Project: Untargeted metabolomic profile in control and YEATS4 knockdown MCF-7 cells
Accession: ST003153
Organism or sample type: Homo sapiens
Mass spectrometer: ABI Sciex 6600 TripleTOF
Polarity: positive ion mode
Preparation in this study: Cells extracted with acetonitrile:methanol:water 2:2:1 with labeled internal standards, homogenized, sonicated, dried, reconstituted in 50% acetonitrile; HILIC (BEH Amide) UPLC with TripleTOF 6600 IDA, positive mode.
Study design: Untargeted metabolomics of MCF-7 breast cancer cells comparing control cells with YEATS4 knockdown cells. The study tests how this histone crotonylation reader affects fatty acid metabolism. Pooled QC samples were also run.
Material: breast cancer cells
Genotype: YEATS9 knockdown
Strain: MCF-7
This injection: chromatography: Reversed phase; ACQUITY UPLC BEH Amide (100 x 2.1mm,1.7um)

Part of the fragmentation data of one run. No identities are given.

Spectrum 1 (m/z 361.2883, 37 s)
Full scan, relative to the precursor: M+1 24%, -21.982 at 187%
dominant, >70%: [67.055	91.056	93.074	95.085]
major, 30-70%: [55.055	79.056	81.071	105.074	107.090	119.089	129.058	133.103]
minor, 10-30%: [57.034	69.070	97.069	109.105	121.106	131.089	143.088	145.103	147.119	361.294]

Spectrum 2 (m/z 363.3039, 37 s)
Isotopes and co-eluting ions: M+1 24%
dominant, >70%: [81.071	93.072	95.089]
major, 30-70%: [57.034	67.055	69.070	107.090	109.104	121.103]
minor, 10-30%: [55.056	79.055	83.086	91.054	105.071	119.090	123.120	135.116]
trace, <10%: [97.107	137.135	149.132	163.151	189.167]

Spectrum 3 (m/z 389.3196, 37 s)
dominant, >70%: [67.055	79.055	81.071]
major, 30-70%: [69.070	91.054	93.070	95.086	105.071	107.086	121.106]
minor, 10-30%: [41.042	55.057	57.035	83.087	97.105	106.077	109.102	117.074	119.087	133.105	135.118	187.114]

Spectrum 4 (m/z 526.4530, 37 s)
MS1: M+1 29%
dominant, >70%: [89.062	133.090	327.213]
major, 30-70%: [177.116]
trace, <10%: [45.035	57.069	71.092	85.103	99.119	106.075	121.101	131.073	183.213	187.118	221.145	227.241	239.155	271.267	283.186	309.205	389.321	509.427]

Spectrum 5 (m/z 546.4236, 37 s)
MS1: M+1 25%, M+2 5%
dominant, >70%: [89.061	133.090	291.241	529.396]
major, 30-70%: [177.115	403.244]
minor, 10-30%: [45.034	71.089	85.103	87.046	127.151	165.094	209.118	221.145	247.213	317.256	335.273	546.423]
trace, <10%: [121.071	211.141	315.189	359.221]

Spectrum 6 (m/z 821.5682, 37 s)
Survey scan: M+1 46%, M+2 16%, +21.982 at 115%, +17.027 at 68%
dominant, >70%: [339.301]
major, 30-70%: [385.291]
minor, 10-30%: [821.567]
trace, <10%: [293.235	311.245	529.390	649.544]

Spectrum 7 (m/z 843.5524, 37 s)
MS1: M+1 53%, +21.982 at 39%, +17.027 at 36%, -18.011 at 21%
dominant, >70%: [843.554]
minor, 10-30%: [339.304	385.288	459.264	505.255]
trace, <10%: [269.236	311.249	359.272	360.274	361.288	363.300	386.299	387.316	407.270	458.250	483.257	506.254	507.266	649.555	671.529	821.563	825.556]

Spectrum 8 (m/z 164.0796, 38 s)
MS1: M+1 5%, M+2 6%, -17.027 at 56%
dominant, >70%: [61.012]
major, 30-70%: [56.051]
trace, <10%: [84.046	87.030	88.042	104.055]

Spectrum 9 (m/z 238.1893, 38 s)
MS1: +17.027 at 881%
dominant, >70%: [61.011]
major, 30-70%: [56.049	59.051	67.054	81.071	87.047	109.108	119.090	125.074	126.057	193.137]
minor, 10-30%: [43.018	55.055	60.046	69.075	79.056	80.050	83.090	84.039	86.053	88.044	91.059]

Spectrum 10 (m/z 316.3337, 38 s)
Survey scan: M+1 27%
dominant, >70%: [106.088	316.333]
major, 30-70%: [88.077]
minor, 10-30%: [43.055	57.071	70.067	71.086	85.104]
trace, <10%: [41.038	44.050]

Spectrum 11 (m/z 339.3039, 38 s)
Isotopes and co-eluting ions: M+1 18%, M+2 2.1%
dominant, >70%: [69.072]
major, 30-70%: [55.055	67.057	81.072	83.087	95.088	97.103]
minor, 10-30%: [43.055	57.034	71.087	79.055	93.072	107.087	109.104	111.120	121.105	135.120	339.302]
trace, <10%: [41.038	85.103	123.120	149.137]

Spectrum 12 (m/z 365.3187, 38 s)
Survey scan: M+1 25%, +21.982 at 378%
dominant, >70%: [69.070	95.088]
major, 30-70%: [55.054	67.055	81.071	83.089	93.072	97.103	109.104	121.103]
minor, 10-30%: [57.034	71.087	79.056	85.104	91.059	107.089	123.119	135.120	147.117	149.134	339.302	365.320]

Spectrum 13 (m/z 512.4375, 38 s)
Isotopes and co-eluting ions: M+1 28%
dominant, >70%: [89.062]
major, 30-70%: [133.089	327.216]
minor, 10-30%: [71.087	177.115	257.264	495.416]
trace, <10%: [45.037	57.071	67.059	69.070	81.072	85.104	91.076	93.072	97.103	117.096	127.154	213.229	221.147	239.160	283.184]

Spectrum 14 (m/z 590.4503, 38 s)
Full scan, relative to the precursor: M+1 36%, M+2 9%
dominant, >70%: [133.090	573.422]
major, 30-70%: [89.062	177.117	291.241	447.273	590.447]
minor, 10-30%: [45.035	71.087	131.075	165.094	209.126	221.145	247.216	335.270]
trace, <10%: [85.104	87.046	127.154	265.175	273.231	317.261	529.387]

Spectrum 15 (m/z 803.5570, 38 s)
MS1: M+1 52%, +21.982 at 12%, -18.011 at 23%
dominant, >70%: [339.302	385.291]
major, 30-70%: [803.553]
minor, 10-30%: [573.418]
trace, <10%: [129.057	133.089	145.106	177.122	247.220	269.236	291.241	293.238	311.242	335.278	337.286	338.285	387.305	447.282	475.305	590.457	785.549]

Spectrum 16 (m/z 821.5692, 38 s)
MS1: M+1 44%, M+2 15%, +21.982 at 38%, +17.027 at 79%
dominant, >70%: [339.302]
major, 30-70%: [385.286]
minor, 10-30%: [821.576]
trace, <10%: [293.242	311.250	649.552	803.553]

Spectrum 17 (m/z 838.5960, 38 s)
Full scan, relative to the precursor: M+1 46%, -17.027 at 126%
dominant, >70%: [339.302	385.289]
trace, <10%: [337.291	649.545	821.556]

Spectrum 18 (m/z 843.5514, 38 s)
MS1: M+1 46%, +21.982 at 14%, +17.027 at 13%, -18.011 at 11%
dominant, >70%: [843.551]
minor, 10-30%: [339.310	385.291	459.268	505.252]
trace, <10%: [269.241	287.250	293.233	311.250	340.302	359.259	361.289	363.300	367.284	386.296	387.302	389.318	407.265	506.251	539.276	671.526	825.541]

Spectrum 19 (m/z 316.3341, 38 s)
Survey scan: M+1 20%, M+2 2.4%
dominant, >70%: [106.089	316.336]
major, 30-70%: [88.078]
minor, 10-30%: [57.071	70.068	71.087	85.104]
trace, <10%: [43.055	99.118]

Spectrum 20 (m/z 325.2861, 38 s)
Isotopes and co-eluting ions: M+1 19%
dominant, >70%: [316.333]
major, 30-70%: [69.070	106.088]
minor, 10-30%: [55.055	57.072	81.073	83.086	85.103	95.088	109.104	121.103]
trace, <10%: [67.055	70.066	71.087	79.056	88.078	97.102	107.089	111.086	135.123	149.137	325.287]

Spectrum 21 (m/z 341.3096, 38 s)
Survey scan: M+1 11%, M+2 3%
dominant, >70%: [81.071]
major, 30-70%: [57.071	67.057	69.072	83.087	95.087	109.107]
minor, 10-30%: [55.057	56.060	58.038	70.074	71.088	79.059	84.090	93.070	97.106	110.109	122.109	123.119	149.062	267.133	337.286]

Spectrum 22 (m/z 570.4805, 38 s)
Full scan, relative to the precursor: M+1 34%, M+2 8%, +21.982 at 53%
dominant, >70%: [133.089	371.237]
major, 30-70%: [89.061	177.115]
minor, 10-30%: [221.145	327.213]
trace, <10%: [45.034	57.069	71.089	85.103	87.046	99.118	113.135	117.090	127.148	131.068	161.118	181.202	265.173	283.186	309.208	553.460]

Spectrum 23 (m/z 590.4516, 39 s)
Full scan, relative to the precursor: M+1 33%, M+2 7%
dominant, >70%: [89.062	133.089	573.418]
major, 30-70%: [177.119	291.244	447.273	590.447]
minor, 10-30%: [45.034	71.086	85.102	165.096	209.124	221.145	247.211	335.270]
trace, <10%: [87.044	121.068	127.151	131.075	175.101	253.155	255.172]

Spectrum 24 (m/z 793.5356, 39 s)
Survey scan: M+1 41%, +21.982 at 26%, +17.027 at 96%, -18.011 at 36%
dominant, >70%: [311.267]
major, 30-70%: [385.286]
minor, 10-30%: [133.090	340.304	573.425	590.447	793.526]
trace, <10%: [89.065	177.126	209.122	247.213	291.239	293.235	313.274	335.281	337.291	339.302	447.276	621.508	775.533]

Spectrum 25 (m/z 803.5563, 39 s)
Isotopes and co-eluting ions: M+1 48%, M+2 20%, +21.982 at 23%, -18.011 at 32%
dominant, >70%: [339.302]
major, 30-70%: [385.289	803.561]
minor, 10-30%: [311.265	785.537]
trace, <10%: [269.234	293.233	337.291	475.302	793.534]

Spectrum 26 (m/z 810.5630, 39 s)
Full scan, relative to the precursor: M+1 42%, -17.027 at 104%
dominant, >70%: [311.270	385.289]
minor, 10-30%: [339.302	803.565]
trace, <10%: [621.529	785.537]

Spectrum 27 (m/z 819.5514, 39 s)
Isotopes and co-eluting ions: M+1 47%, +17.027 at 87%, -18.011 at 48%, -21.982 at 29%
dominant, >70%: [337.288]
major, 30-70%: [311.267	385.283	819.543]
minor, 10-30%: [339.299]
trace, <10%: [81.072	269.229	293.240	309.235	336.264	338.285	340.304	361.291	365.320	366.325	383.275	444.359	481.261	573.489	647.519	801.539	810.544]

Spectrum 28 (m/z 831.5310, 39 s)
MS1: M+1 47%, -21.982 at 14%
dominant, >70%: [831.532]
trace, <10%: [67.054	105.074	119.090	131.089	137.135	173.137	293.245	311.255	335.275	337.291	339.304	349.281	366.325	367.332	385.286	447.198	507.260	521.289	575.298	813.576	819.535]

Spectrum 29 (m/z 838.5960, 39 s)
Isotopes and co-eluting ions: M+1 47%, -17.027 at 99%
dominant, >70%: [339.304]
major, 30-70%: [385.289]
minor, 10-30%: [831.536]
trace, <10%: [337.288	785.533]

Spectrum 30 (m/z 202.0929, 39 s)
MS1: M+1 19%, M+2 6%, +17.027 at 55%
dominant, >70%: [160.080]
major, 30-70%: [130.069	143.075	145.057]
minor, 10-30%: [115.056	117.070	132.047	142.072	144.052]
trace, <10%: [55.057	59.011	62.990	65.948	86.070	104.052	109.064	119.912	123.086	134.114	150.833	157.047	158.061]

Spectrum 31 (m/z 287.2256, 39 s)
dominant, >70%: [210.193]
minor, 10-30%: [95.091	270.197]
trace, <10%: [55.054	56.051	61.013	67.053	69.072	81.072	83.086	88.025	93.072	97.105	107.089	109.104	121.103	133.105	163.153	175.153]

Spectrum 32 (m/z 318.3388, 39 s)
dominant, >70%: [106.088]
major, 30-70%: [71.087	107.092	121.105]
minor, 10-30%: [43.056	44.060	55.056	57.071	58.078	67.057	69.074	70.069	81.073	83.087	85.103	86.106	88.078	93.068	95.088	97.102	108.095	311.272]

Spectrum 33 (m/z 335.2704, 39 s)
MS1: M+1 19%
dominant, >70%: [67.054]
major, 30-70%: [79.055	81.072	93.072	95.088	121.105]
minor, 10-30%: [55.055	57.036	69.072	91.059	105.070	107.090	109.107	123.125	133.107	135.121	145.104	318.344]
trace, <10%: [41.036	77.042	83.091	117.079]

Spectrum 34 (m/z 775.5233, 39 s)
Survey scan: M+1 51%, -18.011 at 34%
dominant, >70%: [311.272]
major, 30-70%: [339.299	385.289]
minor, 10-30%: [617.447	757.506	775.525]
trace, <10%: [89.061	97.105	129.057	133.092	163.153	199.156	267.220	269.234	291.241	293.233	335.270	337.286	447.258	491.296	603.554	634.468]

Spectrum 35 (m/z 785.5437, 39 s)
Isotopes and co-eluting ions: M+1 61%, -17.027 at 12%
dominant, >70%: [785.545]
trace, <10%: [81.073	91.059	93.073	155.018	211.043	269.236	285.255	286.248	293.238	311.272	339.305	340.302	367.284	385.286	386.296	447.207	475.305	503.267	529.313	757.506	775.513]

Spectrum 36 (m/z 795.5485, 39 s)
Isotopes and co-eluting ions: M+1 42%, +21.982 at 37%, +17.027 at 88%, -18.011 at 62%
dominant, >70%: [785.541]
major, 30-70%: [311.267	313.284	795.558]
minor, 10-30%: [312.275	339.299	385.286	387.308]
trace, <10%: [116.989	129.054	173.028	239.190	267.229	293.233	337.288	359.277	386.291	457.258	459.265	623.524	760.511	777.530]

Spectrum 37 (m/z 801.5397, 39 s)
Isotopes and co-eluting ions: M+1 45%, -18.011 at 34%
dominant, >70%: [337.288]
major, 30-70%: [385.286	783.518]
minor, 10-30%: [339.302	795.554]
trace, <10%: [95.085	111.121	119.089	121.108	155.014	189.175	197.144	209.139	293.242	311.240	312.270	313.289	361.289	383.269	573.482	647.537	727.496]

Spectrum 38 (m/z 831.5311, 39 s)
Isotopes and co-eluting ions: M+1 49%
dominant, >70%: [831.532]
trace, <10%: [79.057	93.073	105.071	107.090	133.105	155.016	199.156	211.039	293.252	311.242	337.283	339.305	365.318	367.276	385.283	447.213	521.283	783.514	801.535	813.588	828.961]

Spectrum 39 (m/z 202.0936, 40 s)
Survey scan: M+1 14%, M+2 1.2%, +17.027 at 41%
dominant, >70%: [160.084]
major, 30-70%: [130.068	132.050	143.078	144.048	145.059]
minor, 10-30%: [104.052	115.062	116.061	117.058	131.065	140.055	142.063	157.084	158.061	169.061	170.068]
trace, <10%: [44.052	59.016	77.039	78.036	90.046]

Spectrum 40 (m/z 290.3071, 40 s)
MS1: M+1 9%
dominant, >70%: [106.089	288.301]
major, 30-70%: [71.088	88.078]
minor, 10-30%: [57.070	70.067	85.103	290.307]
trace, <10%: [41.040	43.055	58.077	72.093	89.081	90.081	107.092	108.093	211.194]

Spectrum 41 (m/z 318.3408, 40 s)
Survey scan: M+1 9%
dominant, >70%: [318.336]
major, 30-70%: [106.089]
minor, 10-30%: [85.102	88.077	107.090	108.095]
trace, <10%: [55.056	57.071	58.075	67.055	69.072	70.066	71.087	72.090	81.069	83.089	89.079	90.084	93.072	97.103	245.222	300.329]

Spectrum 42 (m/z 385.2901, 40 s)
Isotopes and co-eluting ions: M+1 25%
dominant, >70%: [67.057	79.055	91.057	93.071	105.071]
major, 30-70%: [69.070	81.071	95.089	107.087	117.073	119.090	131.089	385.291]
minor, 10-30%: [55.056	57.034	77.041	121.103	129.073	133.105	145.106	147.117	318.341]

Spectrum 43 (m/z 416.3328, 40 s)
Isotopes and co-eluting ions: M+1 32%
dominant, >70%: [91.056	416.334]
major, 30-70%: [79.056	81.071	105.073	119.090	131.089	198.153	238.191	398.324]
minor, 10-30%: [58.032	67.055	82.070	84.083	93.075	94.066	95.089	107.089	117.077	133.105	278.223	385.286]

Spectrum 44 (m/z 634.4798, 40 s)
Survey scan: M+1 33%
dominant, >70%: [617.450	634.479]
major, 30-70%: [89.061	133.089	177.120	291.246]
minor, 10-30%: [71.087	85.103	221.145	247.211	335.265	491.302]
trace, <10%: [87.046	121.066	127.153	131.073	165.098	175.102	209.124	235.139	265.173	273.231]

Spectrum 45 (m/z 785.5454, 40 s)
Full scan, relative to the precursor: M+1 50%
dominant, >70%: [785.545]
minor, 10-30%: [617.454]
trace, <10%: [89.061	133.089	155.012	175.099	177.120	211.039	221.145	247.213	253.153	285.248	286.250	291.241	293.240	311.252	335.278	386.288	447.210	475.305	491.299	634.482]

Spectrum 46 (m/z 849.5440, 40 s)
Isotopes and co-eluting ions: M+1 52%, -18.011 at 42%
dominant, >70%: [385.289	849.549]
major, 30-70%: [785.541]
minor, 10-30%: [293.238	311.245	831.520]
trace, <10%: [121.106	131.091	133.107	155.009	187.151	211.047	269.239	309.235	313.271	383.264	387.316	475.299	521.286	575.278	695.518	701.398]

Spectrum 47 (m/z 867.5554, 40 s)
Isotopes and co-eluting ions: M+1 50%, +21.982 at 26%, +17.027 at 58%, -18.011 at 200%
dominant, >70%: [385.286	867.552]
major, 30-70%: [849.557]
minor, 10-30%: [311.247	831.524]
trace, <10%: [83.048	155.018	175.158	201.136	211.158	225.163	227.180	269.241	293.242	312.270	367.278	383.278	384.274	386.296	387.308	521.283	695.540]

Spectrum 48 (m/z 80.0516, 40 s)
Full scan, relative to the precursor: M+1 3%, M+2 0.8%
dominant, >70%: [80.053]
major, 30-70%: [53.041]
trace, <10%: [51.025	78.036]

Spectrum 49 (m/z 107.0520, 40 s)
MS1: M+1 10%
dominant, >70%: [77.040]
major, 30-70%: [107.053]
minor, 10-30%: [51.024	53.039]
trace, <10%: [40.932	44.967	46.979	50.019	50.902	55.021	57.010	57.941	65.041	78.036	79.056	80.051	81.031	89.040	91.061	93.070	95.050	105.057]

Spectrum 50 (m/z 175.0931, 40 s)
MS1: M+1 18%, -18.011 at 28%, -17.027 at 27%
dominant, >70%: [132.045]
major, 30-70%: [130.069]
trace, <10%: [44.051	77.040	83.053	91.055	103.055	104.052	105.041	118.069	147.070	157.082	158.065]

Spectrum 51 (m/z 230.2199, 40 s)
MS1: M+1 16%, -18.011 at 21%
dominant, >70%: [69.072]
major, 30-70%: [55.054	81.069	83.089	97.105]
minor, 10-30%: [43.057	57.071	67.057	77.041	79.055	86.057	93.072	95.087	96.090	99.081	107.086	109.104	121.103	126.041	140.075	184.036	212.123]

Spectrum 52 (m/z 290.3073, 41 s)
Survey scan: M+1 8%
dominant, >70%: [290.309]
major, 30-70%: [106.088	107.092]
minor, 10-30%: [57.071	71.086	88.078	89.082	108.093]
trace, <10%: [41.039	42.035	43.055	44.061	45.061	58.076	70.068	72.092	73.097	85.100	86.108	87.110	90.084	272.298]

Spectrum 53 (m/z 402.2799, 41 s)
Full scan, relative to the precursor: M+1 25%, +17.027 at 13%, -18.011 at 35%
dominant, >70%: [91.056	93.072	105.071]
major, 30-70%: [67.055	74.024	79.061	81.073	88.078	95.088	107.089	117.074	119.090	129.076	131.092	133.102	145.103	173.137	190.127	290.299	356.265	384.266]
minor, 10-30%: [106.086]

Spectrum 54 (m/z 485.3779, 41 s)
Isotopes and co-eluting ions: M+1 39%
dominant, >70%: [485.376]
minor, 10-30%: [102.093]
trace, <10%: [79.055	81.073	84.083	91.057	95.091	107.086	110.066	129.076	130.055	133.105	141.108	145.106	157.072	184.175	221.101	284.188	302.205	384.263	385.291	402.274]

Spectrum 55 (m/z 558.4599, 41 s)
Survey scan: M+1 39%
dominant, >70%: [558.457]
minor, 10-30%: [256.271]
trace, <10%: [101.064	102.093	398.363	424.332	485.373	540.370]

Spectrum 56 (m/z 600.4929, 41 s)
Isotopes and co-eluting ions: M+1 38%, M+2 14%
dominant, >70%: [558.464]
major, 30-70%: [89.065	133.089	177.122	415.262	600.495]
minor, 10-30%: [221.147	256.273	583.464]
trace, <10%: [45.034	57.070	85.107	117.094	131.075	213.231	257.261	265.175	283.191	301.287	309.200	327.211	371.243]

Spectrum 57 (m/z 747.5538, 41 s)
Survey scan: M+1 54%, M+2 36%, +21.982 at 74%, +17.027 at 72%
dominant, >70%: [311.270	339.304	747.552]
minor, 10-30%: [711.528]
trace, <10%: [131.076	133.092	177.115	283.238	293.235	312.282	337.293	340.312	355.295	385.286	415.265	514.251	575.534	583.474	600.495	712.533	720.493	729.491]

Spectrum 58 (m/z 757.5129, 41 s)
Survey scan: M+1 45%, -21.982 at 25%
dominant, >70%: [757.514]
minor, 10-30%: [339.302	739.566	747.560]
trace, <10%: [155.014	172.014	183.128	187.118	211.033	211.156	218.052	229.049	245.290	255.879	269.216	275.247	293.242	311.272	313.276	447.267	603.557	729.537]

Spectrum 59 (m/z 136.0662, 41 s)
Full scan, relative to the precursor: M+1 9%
dominant, >70%: [119.040]
major, 30-70%: [136.067]
minor, 10-30%: [92.025]
trace, <10%: [65.014	67.032	82.044	94.042	109.057]

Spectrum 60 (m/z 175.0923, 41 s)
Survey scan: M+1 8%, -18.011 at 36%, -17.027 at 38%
dominant, >70%: [132.050]
major, 30-70%: [130.068]
minor, 10-30%: [77.040	104.049	119.036	157.082]
trace, <10%: [44.050	51.022	53.039	69.033	84.045	91.059	92.027	105.035	109.055	115.058	118.065	128.054	136.067	146.069	147.070	158.067]

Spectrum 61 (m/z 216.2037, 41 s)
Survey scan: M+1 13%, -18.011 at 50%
dominant, >70%: [55.056	69.072]
major, 30-70%: [57.070	81.072	83.087	97.103]
minor, 10-30%: [41.040	43.055	67.055	79.056	93.070	95.088	100.078	107.089	121.103]
trace, <10%: [44.013	71.085	85.067	86.061	109.104	111.083	123.119]

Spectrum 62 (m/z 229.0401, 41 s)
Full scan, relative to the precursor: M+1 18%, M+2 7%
dominant, >70%: [229.037]
major, 30-70%: [55.054	69.073	83.086	201.046]
minor, 10-30%: [67.058	81.073	93.069	95.085	96.090	97.103	107.093	121.103	173.044	183.032]
trace, <10%: [41.040	43.055	56.061	57.070	79.054	110.112	211.041]

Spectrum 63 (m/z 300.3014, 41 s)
dominant, >70%: [270.289]
major, 30-70%: [55.054	60.047	254.299	282.286]
minor, 10-30%: [44.052	56.051	57.069	67.055	69.073	71.090	81.072	83.086	86.062	95.089	109.107	121.109	229.043	240.269	244.112	252.277	300.300]
